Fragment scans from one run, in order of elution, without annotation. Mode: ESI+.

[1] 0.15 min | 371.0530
above 50% of base peak: m/z 59.0625, 195.0349, 371.0545
10-50%: m/z 116.9675, 146.8765, 232.8526, 232.9814, 251.0316, 267.0073, 268.2586, 268.9566, 292.8638, 293.0017, 310.8843, 329.0052, 353.0521
below 10%: m/z 129.0515, 129.0590, 134.9769, 147.0705, 147.1210, 148.8866, 192.8954, 212.9239, 246.8442, 252.9539, 259.1814, 268.9462, 274.9206, 310.9254, 310.9757, 310.9987, 311.0161, 328.8974

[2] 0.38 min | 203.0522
above 50% of base peak: m/z 120.9667, 203.0509
10-50%: m/z 96.9232, 185.0737
below 10%: m/z 82.9993, 104.9909, 113.9501, 129.0537, 157.0790

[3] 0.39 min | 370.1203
above 50% of base peak: m/z 370.1216
10-50%: m/z 112.8941, 114.8923, 221.1094, 270.8277, 322.1526
below 10%: m/z 116.8911, 178.0617, 204.0829, 205.9678, 207.0900, 210.0432, 219.0885, 221.0880, 236.0075, 237.0972, 247.1240, 251.0652, 252.0042, 271.8253, 280.1451, 293.8863, 304.1369, 352.1273

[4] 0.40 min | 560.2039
above 50% of base peak: m/z 112.8966, 114.8940, 136.9403, 234.9189, 292.8774, 294.8714, 384.1703, 560.1975
10-50%: m/z 116.8888, 182.0578, 200.0744, 208.0182, 218.9443, 220.9432, 234.9067, 235.9241, 253.0804, 264.7585, 268.8279, 270.8299, 276.9033, 278.9073, 296.8641, 300.9415, 308.8477, 308.8614, 316.9297, 342.9620, 379.9399, 380.0466, 402.0162, 459.8806, 461.8773, 462.0274, 466.7812, 472.8442

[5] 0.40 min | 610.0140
above 50% of base peak: m/z 112.8964, 136.9403, 234.9168, 292.8789, 294.8728, 430.0424, 548.7830
10-50%: m/z 114.8928, 138.9388, 151.9493, 218.9432, 249.9316, 260.7573, 268.8334, 270.8235, 276.9032, 295.8785, 296.8603, 308.8553, 310.8496, 316.9262, 332.8914, 368.8213, 461.9061, 490.8335, 511.7652, 511.8436, 511.8729, 511.9203, 526.7210, 532.7964, 533.8026, 546.7735, 549.7907, 586.7881, 610.0186

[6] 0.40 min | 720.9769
above 50% of base peak: m/z 270.8274, 292.8761, 294.8713, 442.7374, 524.7422, 540.8875, 622.7188
10-50%: m/z 112.8954, 114.8924, 136.9385, 218.9394, 234.9158, 268.8304, 276.9010, 278.8982, 284.8056, 286.7982, 300.9453, 308.8520, 310.8492, 316.9156, 426.7646, 440.7320, 450.8003, 464.7762, 466.7880, 522.7291, 540.7068, 540.7269, 546.7772, 548.7920, 556.8669, 564.7556, 572.8261, 622.8793, 638.8530

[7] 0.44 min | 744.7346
above 50% of base peak: m/z 292.8729, 294.8723, 488.8237, 548.7802, 646.7559, 744.7267
10-50%: m/z 112.8963, 136.9399, 210.8690, 218.9411, 234.9198, 270.8293, 286.8016, 308.8538, 310.8456, 332.8983, 352.8889, 368.8086, 398.9261, 450.7975, 464.9564, 466.7786, 466.7946, 466.9500, 480.9284, 482.7580, 482.9224, 490.8350, 498.8851, 562.9349, 564.7571, 564.9224, 572.8227, 572.8509, 586.7936, 646.9437

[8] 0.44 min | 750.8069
above 50% of base peak: m/z 292.8756, 570.8311, 750.8062
10-50%: m/z 112.8939, 218.9439, 234.9174, 300.9447, 308.8515, 316.9208, 332.8897, 414.8975, 456.8867, 472.8538, 488.8311, 496.9059, 554.6832, 554.8522, 578.9059, 652.8301
below 10%: m/z 136.9399, 276.9025, 374.8677, 374.8923, 398.9219, 398.9501, 456.6814, 456.7055, 480.9250, 480.9354, 512.8589, 554.8963, 586.7771, 586.8108, 594.8582, 594.8836, 676.8795

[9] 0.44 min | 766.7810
above 50% of base peak: m/z 292.8749, 488.8292, 570.8299, 586.8043, 668.8072, 766.7856
10-50%: m/z 234.9167, 308.8509, 316.9220, 332.8962, 390.8520, 414.8926, 472.8581
below 10%: m/z 112.8975, 136.9396, 210.8640, 218.9438, 236.9189, 300.9495, 312.8434, 334.8845, 374.8762, 472.8300, 488.7598, 488.8602, 496.8778, 496.9008, 504.8019, 512.8702, 528.8400, 568.7630, 586.8732, 602.7696, 610.8505, 668.7033, 736.7493

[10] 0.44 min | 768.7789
above 50% of base peak: m/z 768.7816
10-50%: m/z 234.9158, 236.9167, 292.8739, 294.8707, 308.8488, 310.8454, 392.8524, 474.8470, 490.8226, 570.8353, 572.8274, 588.8044, 670.8107
below 10%: m/z 112.8932, 114.8936, 136.9411, 218.9438, 294.9348, 316.9083, 316.9232, 332.8906, 332.9037, 392.9020, 414.8962, 416.8790, 474.8784, 488.8159, 488.8446, 496.8904, 572.8782, 586.8085, 594.8674, 604.8009, 670.8372, 670.8651

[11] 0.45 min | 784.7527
above 50% of base peak: m/z 490.8256, 588.8051, 604.7767, 784.7524
10-50%: m/z 234.9165, 236.9130, 292.8790, 294.8728, 308.8528, 310.8488, 316.9221, 332.8892, 334.8905, 390.8524, 392.8506, 392.9021, 414.8901, 488.8267, 504.7970, 506.8035, 514.8739, 588.7748, 588.8673, 610.8506, 686.7606, 686.7832
below 10%: m/z 114.8939, 136.9405, 212.8713, 218.9481, 408.8130, 512.8741, 586.7960, 586.8174, 602.7748, 686.8187

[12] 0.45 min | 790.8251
above 50% of base peak: m/z 316.9199, 332.8950, 512.8701, 594.8792, 610.8470, 790.8295
10-50%: m/z 136.9389, 218.9425, 234.9166, 398.9225, 414.8961, 496.8971, 692.8525
below 10%: m/z 300.9440, 318.9206, 430.8620, 430.8811, 528.8403, 610.9058, 626.8080, 626.8327, 692.7679, 692.9212

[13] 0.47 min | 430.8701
above 50% of base peak: m/z 136.9403, 234.9172, 332.8939
below 10%: m/z 370.9965, 430.8710

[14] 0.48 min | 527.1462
above 50% of base peak: m/z 291.0532
10-50%: m/z 275.0577, 527.1467

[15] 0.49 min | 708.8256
above 50% of base peak: m/z 512.8766, 610.8546, 708.8340
10-50%: m/z 136.9400, 218.9404, 234.9171, 316.9226, 332.8932, 414.8919, 528.8463
below 10%: m/z 176.8817, 428.9358, 430.8759, 610.9062

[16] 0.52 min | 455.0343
above 50% of base peak: m/z 275.0583
10-50%: m/z 136.9415, 218.9441, 455.0384
below 10%: m/z 291.0534

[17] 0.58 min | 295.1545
above 50% of base peak: m/z 59.0632
10-50%: m/z 237.0859
below 10%: m/z 116.9673, 136.9386, 194.0956, 195.0371

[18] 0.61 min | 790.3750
above 50% of base peak: m/z 387.1809, 404.2072
10-50%: m/z 414.2149, 415.2173, 790.3749
below 10%: m/z 105.0707, 121.0645, 267.1218, 281.0984, 369.1724, 376.0700, 453.1654

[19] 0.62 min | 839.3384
above 50% of base peak: m/z 453.1668
10-50%: m/z 425.1357, 839.3372

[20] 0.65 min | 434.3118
above 50% of base peak: m/z 417.2175
10-50%: m/z 119.0860, 120.0890, 135.0805, 136.0838, 434.3104
below 10%: m/z 59.0629, 107.0853, 108.0899, 121.0924, 137.0866, 281.1393, 282.1416, 283.1428, 399.2087, 416.2152

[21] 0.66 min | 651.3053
above 50% of base peak: m/z 237.1011
10-50%: m/z 195.0365, 651.2981
below 10%: m/z 119.0852, 135.0830, 192.0783, 194.0987, 415.2049, 453.1588, 455.1700

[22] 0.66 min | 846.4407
above 50% of base peak: m/z 415.2102
10-50%: m/z 119.0857, 432.2372, 846.4410
below 10%: m/z 135.0803, 281.1377

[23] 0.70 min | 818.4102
above 50% of base peak: m/z 415.2109
10-50%: m/z 119.0848, 387.1773, 404.2068, 432.2366, 818.4136
below 10%: m/z 135.0794, 281.1352, 397.1998

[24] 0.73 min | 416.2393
above 50% of base peak: m/z 119.0861, 120.0894
below 10%: m/z 91.0551, 107.0861, 135.0805, 136.0843, 282.1421

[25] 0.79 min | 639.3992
above 50% of base peak: m/z 225.1951, 639.3980
10-50%: m/z 195.0322, 253.0871, 415.2116, 437.1955, 445.2435, 453.1670, 535.1515, 535.1786
below 10%: m/z 59.0611, 119.0871, 120.0892, 225.1299, 368.9899, 453.1480, 560.2747, 577.1397, 579.1113

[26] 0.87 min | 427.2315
above 50% of base peak: m/z 427.2362
10-50%: m/z 59.0623
below 10%: m/z 159.0780, 232.9960, 247.1498, 283.1810, 296.1187, 323.0430, 324.3278, 344.9866, 355.8832, 363.3273, 373.3140, 391.3228, 409.2209, 410.2953

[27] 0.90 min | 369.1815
above 50% of base peak: m/z 313.1174
10-50%: m/z 83.0489, 257.0569
below 10%: m/z 55.0549, 59.0631, 129.0746, 147.1115, 175.0147, 221.1042, 222.1130, 227.0438, 254.0812, 280.1044, 309.1698, 327.0733, 351.2491

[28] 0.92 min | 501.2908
above 50% of base peak: m/z 501.2902
10-50%: m/z 59.0626, 466.3452
below 10%: m/z 396.9855, 459.0849

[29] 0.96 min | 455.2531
above 50% of base peak: m/z 455.2531
10-50%: m/z 59.0627
below 10%: m/z 318.0848, 332.8777, 335.1841, 402.3070, 420.2876, 420.3207, 437.3405, 438.3449, 453.7071

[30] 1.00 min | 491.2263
above 50% of base peak: m/z 491.2299
10-50%: m/z 59.0629
below 10%: m/z 326.7663, 368.9873, 379.1682, 386.9990, 430.9971, 431.1979, 431.2419, 437.3389, 456.2378, 473.3502, 489.6554

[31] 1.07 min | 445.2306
above 50% of base peak: m/z 445.2319
10-50%: m/z 59.0633
below 10%: m/z 119.0865, 194.1177, 265.1399, 392.3132, 399.2370, 400.2034

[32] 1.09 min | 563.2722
above 50% of base peak: m/z 563.2728
10-50%: m/z 59.0624
below 10%: m/z 133.0881, 195.0330, 195.0420, 442.9213, 503.3091

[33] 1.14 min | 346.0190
above 50% of base peak: m/z 346.0213
10-50%: m/z 284.0204, 302.0326
below 10%: m/z 72.0807, 112.1012, 113.1059, 113.1138, 115.1203, 129.0043, 141.0972, 142.9756, 172.9857, 194.0213, 196.0369, 214.0495, 240.0205, 240.0343, 242.0166, 256.0126, 258.0467, 285.9969, 328.0107

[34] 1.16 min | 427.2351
above 50% of base peak: m/z 427.2343
10-50%: m/z 59.0631
below 10%: m/z 223.1768, 232.9852, 324.3260, 324.3471, 337.8662, 367.0103, 367.2550, 409.3065, 410.2807

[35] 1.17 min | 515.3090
above 50% of base peak: m/z 515.3102
10-50%: m/z 237.0830
below 10%: m/z 59.0639, 100.1112, 119.0842, 195.0399, 334.9269, 455.2163, 463.9344, 497.2831

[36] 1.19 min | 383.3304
above 50% of base peak: m/z 383.3284
10-50%: m/z 341.1148
below 10%: m/z 59.0618, 81.0775, 95.0858, 107.0923, 157.0938, 175.1063, 184.0303, 218.9403, 242.9858, 253.0898, 296.1188, 297.1264, 301.1363, 322.9923, 340.1085

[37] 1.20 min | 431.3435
above 50% of base peak: m/z 59.0632, 195.0337, 237.0828
10-50%: m/z 116.9664, 152.9870, 413.3004

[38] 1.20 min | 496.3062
above 50% of base peak: m/z 397.2026
10-50%: m/z 100.1127, 104.1085, 184.0732, 185.0704, 185.0819, 263.1227, 263.1387, 283.1725, 478.3036, 479.3459
below 10%: m/z 119.0836, 135.0820, 177.1150, 186.0811, 217.0181

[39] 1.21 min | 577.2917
above 50% of base peak: m/z 577.2876
10-50%: m/z 560.3807
below 10%: m/z 59.0636, 419.1722, 419.2003, 560.3959, 560.4237

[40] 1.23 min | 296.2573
above 50% of base peak: m/z 149.0234, 296.2556
10-50%: m/z 205.0852, 279.1596
below 10%: m/z 116.9663, 121.0308, 184.0156, 210.0444, 221.1090, 238.0914, 240.0902, 253.0818

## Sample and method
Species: Homo sapiens
Study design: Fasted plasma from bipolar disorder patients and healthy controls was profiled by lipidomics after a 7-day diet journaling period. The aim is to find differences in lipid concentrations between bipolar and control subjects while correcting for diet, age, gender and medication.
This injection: method: positive mode QTOF; clinical group: bipolar disorder (type I); material: fasted plasma
Project: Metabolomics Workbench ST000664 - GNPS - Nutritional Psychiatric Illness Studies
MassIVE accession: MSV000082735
